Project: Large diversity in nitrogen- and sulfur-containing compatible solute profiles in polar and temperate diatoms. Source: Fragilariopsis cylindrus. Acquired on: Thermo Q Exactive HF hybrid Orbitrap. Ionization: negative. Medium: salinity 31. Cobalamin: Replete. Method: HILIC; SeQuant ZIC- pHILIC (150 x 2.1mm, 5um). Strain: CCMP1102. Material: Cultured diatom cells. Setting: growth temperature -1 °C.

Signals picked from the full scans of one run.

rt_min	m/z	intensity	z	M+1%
0.71	89.023	1.3e5	-	-
0.73	336.327	1.1e5	-	-
0.74	154.086	1.9e5	-	-
0.76	61.017	1.9e5	-	-
0.77	60.869	6.0e5	-	-
0.79	61.006	2.2e5	-	-
0.80	227.573	1.9e5	-	-
0.82	60.957	2.5e5	-	-
0.82	235.121	1.2e5	-	-
0.82	118.932	1.2e5	-	-
0.82	161.913	8.3e4	-	-
0.85	60.974	1.7e5	-	-
0.85	148.952	1.4e5	-	-
0.85	61.010	1.4e5	-	-
0.87	265.149	1.4e5	-	-
0.87	188.939	1.2e5	-	-
0.88	87.019	8.6e4	-	-
0.90	111.055	2.8e5	-	-
0.90	65.997	1.9e5	-	-
0.90	171.138	1.8e5	-	-
0.90	124.051	1.7e5	-	-
0.90	122.035	1.5e5	-	-
0.90	74.024	1.5e5	-	-
0.93	91.029	6.2e5	-	-
0.93	82.040	5.5e5	-	-
0.93	145.051	4.0e5	-	-
0.93	92.024	3.8e5	-	-
0.93	148.051	2.7e5	-	-
0.93	136.051	2.3e5	-	-
0.93	163.062	2.3e5	-	-
0.93	157.051	2.1e5	-	-
0.93	118.040	2.0e5	-	-
0.93	159.067	1.7e5	-	-
0.93	162.066	1.1e5	-	-
0.96	61.027	3.1e5	-	-
0.96	219.175	9.3e4	-	-
0.97	60.967	2.2e5	-	-
0.97	60.979	2.1e5	-	-
0.99	227.569	2.0e5	-	-
1.02	61.115	6.9e5	-	-
